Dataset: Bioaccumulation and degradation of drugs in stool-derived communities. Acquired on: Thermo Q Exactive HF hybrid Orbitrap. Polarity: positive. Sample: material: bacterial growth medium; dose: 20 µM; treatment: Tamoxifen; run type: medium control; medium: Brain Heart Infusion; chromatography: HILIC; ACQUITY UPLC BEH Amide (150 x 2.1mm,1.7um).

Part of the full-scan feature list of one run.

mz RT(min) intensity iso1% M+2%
477.2195 2.62 8.8e5 - -
368.2293 2.62 8.2e5 - -
391.1826 2.62 8.0e5 - -
152.0707 2.62 7.7e5 - -
776.4249 2.62 6.1e5 108 -
435.2453 2.62 5.7e5 - -
459.2449 2.62 4.4e5 - -
501.2923 2.62 4.2e5 - -
821.3859 2.62 4.1e5 - -
272.1243 2.62 3.9e5 - -
530.2813 2.62 3.6e5 - -
378.2266 2.62 3.2e5 - -
252.1092 2.63 3.9e6 11 -
247.1402 2.63 2.5e6 - -
407.2288 2.63 2.0e6 24 -
336.1587 2.63 1.6e6 - -
763.9133 2.63 1.5e6 89 -
761.4358 2.63 1.3e6 83 -
604.3188 2.63 9.0e5 - -
65.2854 2.63 8.4e5 - -
256.1293 2.63 7.9e5 - -
65.2865 2.63 7.5e5 - -
314.1348 2.63 7.2e5 - -
112.0998 2.63 6.8e5 - -
520.2974 2.63 6.8e5 - -
446.2612 2.63 6.7e5 - -
513.3035 2.63 6.3e5 - -
663.3826 2.63 4.9e5 - -
285.1590 2.63 4.7e5 - -
475.2402 2.63 3.4e5 - -
360.1400 2.63 3.3e5 - -
277.0854 2.64 4.4e6 - -
303.1454 2.64 4.4e6 - -
856.4417 2.64 4.2e6 44 13
578.2855 2.64 3.0e6 29 -
518.2459 2.64 1.5e6 - -
408.1981 2.64 1.1e6 - -
413.2394 2.64 8.8e5 - -
393.2496 2.64 8.1e5 - -
878.4228 2.64 7.9e5 - -
403.2190 2.64 7.6e5 - -
329.1454 2.64 6.9e5 - -
848.9304 2.64 5.8e5 75 -
342.1555 2.64 5.4e5 - -
484.3246 2.64 5.1e5 - -
376.1538 2.64 5.1e5 - -
534.2592 2.64 4.9e5 - -
331.1612 2.64 4.8e5 - -
220.1312 2.64 4.7e5 - -
626.8690 2.64 4.7e5 - -
289.1870 2.64 4.6e5 - -
444.2090 2.64 4.1e5 - -
351.1652 2.64 4.0e5 - -
171.1129 2.64 4.0e5 - -
367.1710 2.64 3.9e5 - -
352.1514 2.64 3.4e5 - -
436.2165 2.64 1.7e6 - -
280.0906 2.64 1.5e6 - -
239.1503 2.64 1.3e6 - -
171.0764 2.64 1.1e6 - -
341.1821 2.64 8.1e5 - -
201.1234 2.64 7.9e5 - -
476.2352 2.64 7.1e5 - -
265.1217 2.64 6.9e5 - -
535.2511 2.64 5.9e5 - -
241.0819 2.64 5.3e5 - -
246.1564 2.64 4.2e5 - -
237.0904 2.65 4.2e6 - -
366.2137 2.65 3.2e6 22 -
130.0500 2.65 1.7e6 - -
504.2462 2.65 1.6e6 28 -
84.0812 2.65 1.5e6 - -
198.0736 2.65 1.1e6 - -
433.1933 2.65 1.0e6 - -
447.2274 2.65 1.0e6 - -
517.2626 2.65 7.1e5 - -
104.5818 2.65 7.0e5 - -
547.2511 2.65 5.6e5 - -
465.2016 2.65 5.1e5 - -
107.0611 2.65 4.4e5 - -
385.0736 2.65 4.4e5 - -
114.1028 2.65 4.4e5 - -
228.0979 2.65 4.3e5 - -
74.9282 2.65 4.2e5 - -
543.3138 2.65 4.2e5 - -
507.2125 2.65 4.1e5 - -
201.0871 2.65 4.0e5 - -
557.2750 2.65 3.7e5 - -
239.1026 2.66 4.7e6 11 -
440.2504 2.66 4.7e6 27 -
130.0864 2.66 3.3e6 - -
112.0759 2.66 2.5e6 - -
347.1564 2.66 1.9e6 - -
158.0813 2.66 1.7e6 - -
337.6792 2.66 1.6e6 48 -
528.2655 2.66 1.5e6 - -
194.1652 2.66 1.2e6 - -
216.0979 2.66 8.5e5 - -
74.9268 2.66 8.4e5 - -
259.1289 2.66 8.3e5 - -
300.1667 2.66 7.2e5 - -
500.2719 2.66 7.1e5 - -
318.1298 2.66 6.8e5 - -
265.0585 2.66 6.4e5 - -
65.0394 2.66 6.4e5 - -
340.1981 2.66 6.3e5 - -
400.1983 2.66 5.6e5 - -
445.2294 2.66 5.5e5 - -
519.3140 2.66 5.4e5 - -
177.0885 2.66 5.0e5 - -
126.0915 2.66 5.0e5 - -
805.4210 2.66 4.9e5 - -
591.3354 2.66 4.7e5 - -
65.0405 2.66 4.6e5 - -
315.1552 2.66 4.6e5 - -
435.2717 2.66 4.6e5 - -
129.0548 2.66 4.3e5 - -
466.2065 2.66 4.2e5 - -
110.0604 2.66 3.6e5 - -
168.5850 2.66 3.5e5 - -
356.1930 2.66 3.3e5 - -
331.1976 2.66 4.4e6 15 -
133.0739 2.66 2.1e6 - -
619.3275 2.66 2.1e6 38 -
374.1381 2.66 1.6e6 - -
391.2307 2.66 1.5e6 - -
350.1381 2.66 1.4e6 - -
559.3213 2.66 1.1e6 - -
310.1673 2.66 1.1e6 44 -
400.2189 2.66 1.0e6 - -
254.1863 2.66 9.5e5 - -
131.0816 2.66 8.6e5 - -
114.0664 2.66 8.4e5 - -
164.0918 2.66 8.2e5 - -
852.4974 2.66 7.6e5 - -
234.1449 2.66 7.0e5 - -
334.1975 2.66 6.9e5 - -
215.1026 2.66 6.2e5 - -
254.1113 2.66 5.0e5 - -
320.1929 2.66 4.6e5 - -
472.3245 2.66 3.1e5 - -
359.2654 2.67 3.5e6 19 -
373.2810 2.67 2.9e6 - -
264.1014 2.67 1.8e6 - -
91.0524 2.67 1.7e6 - -
458.2610 2.67 1.3e6 - -
340.1494 2.67 8.3e5 - -
531.2775 2.67 8.1e5 - -
314.1710 2.67 7.3e5 - -
433.2295 2.67 6.8e5 - -
388.2076 2.67 6.5e5 - -
407.2655 2.67 4.9e5 - -
255.1452 2.67 4.3e5 - -
183.1129 2.67 3.6e5 - -
111.0442 2.67 3.5e5 - -
86.0459 2.67 3.3e5 - -
571.3091 2.67 3.2e5 - -
575.2825 2.68 4.0e6 41 9
198.0874 2.68 3.6e6 - -
527.2463 2.68 2.3e6 20 -
281.1132 2.68 2.3e6 19 -
279.1011 2.68 2.3e6 - -
366.1636 2.68 1.6e6 - -
401.2031 2.68 1.5e6 - -
465.2820 2.68 1.5e6 24 -
488.2717 2.68 1.0e6 - -
275.1238 2.68 6.4e5 - -
464.2143 2.68 5.9e5 - -
549.2285 2.68 4.9e5 - -
86.0443 2.68 4.7e5 - -
423.2349 2.68 3.8e5 - -
244.1293 2.68 4.4e6 - -
157.0608 2.68 2.1e6 - -
262.1286 2.68 1.4e6 - -
562.2543 2.68 1.4e6 27 -
230.1137 2.68 1.4e6 - -
333.1405 2.68 1.1e6 - -
325.1487 2.68 1.0e6 - -
195.1130 2.68 8.5e5 - -
370.2088 2.68 6.7e5 - -
308.1275 2.68 3.3e5 - -
498.3406 2.68 3.3e5 - -
306.1660 2.69 3.7e6 13 -
233.1498 2.69 1.9e6 - -
546.2768 2.69 1.2e6 - -
133.0609 2.69 1.0e6 - -
388.1355 2.69 7.8e5 - -
382.2448 2.69 7.3e5 - -
589.3193 2.69 7.0e5 - -
242.1136 2.69 4.9e5 - -
266.1600 2.69 4.5e5 - -
61.5365 2.69 3.9e5 - -
277.1396 2.70 1.9e6 - -
280.2020 2.70 1.4e6 - -
271.1289 2.70 1.4e6 - -
268.1270 2.70 1.3e6 - -
276.1377 2.70 8.7e5 - -
472.2401 2.70 8.2e5 - -
491.2828 2.70 7.1e5 - -
425.2508 2.70 5.7e5 - -
459.2447 2.70 4.6e5 - -
61.5356 2.70 4.6e5 - -
485.2721 2.70 4.2e5 - -
857.4246 2.70 4.0e5 - -
411.2235 2.70 3.2e5 - -
437.2031 2.70 4.3e6 23 -
497.2722 2.70 4.0e6 23 -
290.1711 2.70 4.0e6 13 -
528.2304 2.70 2.7e6 24 -
83.0608 2.70 2.7e6 - -
423.1980 2.70 1.9e6 - -
374.2032 2.70 1.5e6 - -
418.2297 2.70 1.0e6 - -
363.1513 2.70 9.6e5 - -
67.2895 2.70 9.1e5 - -
527.2818 2.70 9.0e5 - -
530.2950 2.70 8.5e5 - -
462.2565 2.70 8.3e5 - -
508.2392 2.70 7.6e5 - -
270.1580 2.70 6.5e5 - -
67.2906 2.70 6.4e5 - -
492.2669 2.70 6.2e5 - -
360.1878 2.70 6.1e5 - -
273.1446 2.70 5.5e5 - -
339.1652 2.70 4.9e5 - -
337.1997 2.70 4.4e5 - -
367.1978 2.70 4.3e5 - -
514.2632 2.70 3.5e5 - -
755.3937 2.71 4.0e6 39 10
214.1186 2.71 2.4e6 - -
278.1166 2.71 1.7e6 - -
362.1922 2.71 1.6e6 - -
84.0448 2.71 1.4e6 - -
646.3403 2.71 1.3e6 - -
635.2837 2.71 1.0e6 - -
244.1656 2.71 8.8e5 - -
565.2620 2.71 8.4e5 - -
515.2829 2.71 7.2e5 - -
344.1346 2.71 7.0e5 - -
377.2033 2.71 6.6e5 - -
391.2189 2.71 6.5e5 - -
212.1030 2.71 6.2e5 - -
385.2083 2.71 6.1e5 - -
206.1024 2.71 5.7e5 - -
499.2877 2.71 5.6e5 - -
460.2406 2.71 5.4e5 - -
432.2455 2.71 5.4e5 - -
251.1140 2.71 4.6e5 - -
336.1796 2.71 4.4e5 - -
563.3039 2.71 4.3e5 - -
199.1078 2.71 4.2e5 - -
61.7816 2.71 4.1e5 - -
503.2833 2.71 4.1e5 - -
98.0603 2.71 4.0e5 - -
148.0605 2.71 3.9e5 - -
210.0432 2.71 3.7e5 - -
286.1763 2.71 3.6e5 - -
337.1497 2.71 3.3e5 - -
315.1662 2.72 4.4e6 - -
348.1766 2.72 3.7e6 19 -
466.2274 2.72 3.6e6 22 -
456.3182 2.72 2.3e6 26 -
343.1977 2.72 2.3e6 - -
311.1237 2.72 1.9e6 - -
333.1766 2.72 1.6e6 - -
879.4566 2.72 9.9e5 - -
513.3395 2.72 9.2e5 - -
419.2425 2.72 9.2e5 - -
665.3140 2.72 9.1e5 - -
506.2354 2.72 8.4e5 - -
296.1241 2.72 7.6e5 - -
373.2562 2.72 7.4e5 - -
529.2981 2.72 7.2e5 - -
419.2139 2.72 7.1e5 - -
892.4466 2.72 6.9e5 - -
415.2188 2.72 6.6e5 - -
577.3347 2.72 6.4e5 - -
305.1538 2.72 6.4e5 - -
671.3513 2.72 6.3e5 64 -
458.3087 2.72 5.2e5 - -
143.0815 2.72 5.0e5 - -
372.1881 2.72 4.7e5 - -
484.3243 2.72 4.4e5 - -
448.2406 2.72 4.0e5 - -
593.3128 2.72 4.0e5 - -
504.2666 2.72 3.9e5 - -
461.2241 2.72 3.8e5 - -
393.1786 2.72 3.7e5 - -
70.0352 2.72 3.5e5 - -
257.1608 2.72 4.7e6 12 -
184.0717 2.72 2.9e6 - -
381.1873 2.72 1.4e6 - -
337.1607 2.72 1.1e6 - -
545.2358 2.72 1.0e6 36 -
288.1555 2.72 9.7e5 - -
170.1651 2.72 8.2e5 - -
413.2030 2.72 7.6e5 - -
297.1082 2.72 7.3e5 - -
272.1241 2.72 5.8e5 - -
260.1243 2.72 5.7e5 - -
227.1390 2.72 5.5e5 - -
382.1609 2.72 4.4e5 - -
447.2084 2.72 4.3e5 - -
399.2239 2.72 3.8e5 - -
557.2930 2.72 3.8e5 - -
111.0597 2.72 3.7e5 - -
330.1662 2.72 3.6e5 - -
371.1925 2.72 3.5e5 - -
369.1761 2.72 3.1e5 - -
571.3084 2.73 2.3e6 33 -
95.0607 2.73 1.7e6 - -
488.2877 2.73 1.7e6 26 -
662.3254 2.73 1.6e6 38 -
134.0812 2.73 1.5e6 - -
422.2135 2.73 1.4e6 - -
359.1924 2.73 1.2e6 - -
421.2557 2.73 7.7e5 - -
152.0568 2.73 7.3e5 - -
409.2192 2.73 6.7e5 - -
609.2282 2.73 4.8e5 - -
472.2040 2.73 4.6e5 - -
148.0427 2.73 4.5e5 - -
188.0918 2.73 4.5e5 - -
278.1238 2.73 4.4e5 - -
120.0430 2.73 4.3e5 - -
263.1502 2.73 4.2e5 - -
304.1503 2.74 4.1e6 - -
390.1869 2.74 4.0e6 13 -
244.6471 2.74 2.7e6 32 -
528.2661 2.74 2.4e6 28 -
301.1505 2.74 2.3e6 - -
431.2135 2.74 2.0e6 - -
450.2560 2.74 1.5e6 - -
162.0761 2.74 1.3e6 - -
458.2243 2.74 1.3e6 - -
868.4045 2.74 1.1e6 40 -
284.1968 2.74 1.0e6 - -
327.1662 2.74 9.4e5 - -
387.1508 2.74 7.0e5 - -
282.1812 2.74 6.8e5 - -
438.2348 2.74 6.1e5 - -
182.9852 2.74 5.5e5 - -
239.1140 2.74 5.0e5 - -
377.1746 2.74 4.3e5 - -
224.1126 2.74 4.0e5 - -
327.0081 2.74 3.9e5 - -
204.0979 2.74 3.9e5 - -
374.1827 2.74 3.9e5 - -
357.1768 2.74 3.5e6 - -
91.5521 2.74 2.3e6 - -
110.0715 2.74 2.0e6 - -
212.1757 2.74 1.7e6 - -
91.5539 2.74 1.5e6 - -
251.1502 2.74 1.5e6 - -
559.3274 2.74 9.6e5 - -
471.2566 2.74 9.4e5 - -
516.2666 2.74 9.3e5 - -
393.2499 2.74 8.4e5 - -
386.2032 2.74 7.8e5 - -
338.1350 2.74 7.3e5 - -
269.1242 2.74 5.3e5 - -
373.1354 2.74 5.3e5 - -
731.4194 2.74 4.8e5 - -
388.1954 2.74 4.4e5 - -
274.1520 2.74 4.2e5 - -
567.2754 2.74 4.1e5 - -
241.1294 2.74 3.9e5 - -
225.1234 2.74 3.4e5 - -
310.1398 2.75 2.9e6 - -
595.3199 2.75 2.1e6 - -
157.0972 2.75 1.8e6 - -
275.1350 2.75 1.4e6 - -
416.2866 2.75 1.3e6 - -
316.1503 2.75 1.2e6 - -
478.2300 2.75 1.2e6 38 -
129.1023 2.75 1.1e6 - -
64.7018 2.75 8.5e5 - -
218.1136 2.75 8.4e5 - -
322.1429 2.75 5.9e5 - -
354.0785 2.75 5.8e5 - -
638.4237 2.75 5.4e5 - -
476.2622 2.75 4.8e5 - -
302.1456 2.75 4.7e5 - -
490.2510 2.75 4.5e5 - -
496.7623 2.75 4.4e5 - -
91.8030 2.75 3.8e5 - -
319.7153 2.75 3.8e5 - -
145.5787 2.75 3.6e5 - -
279.1592 2.75 3.5e5 - -
359.2652 2.76 4.0e6 20 -
573.3145 2.76 2.6e6 34 -
231.1106 2.76 1.6e6 - -
263.1140 2.76 1.5e6 - -
543.2771 2.76 1.4e6 - -
361.2082 2.76 1.3e6 - -
659.3357 2.76 1.0e6 - -
474.3283 2.76 9.7e5 - -
375.2389 2.76 9.5e5 - -
562.2718 2.76 9.1e5 - -
328.1977 2.76 8.9e5 - -
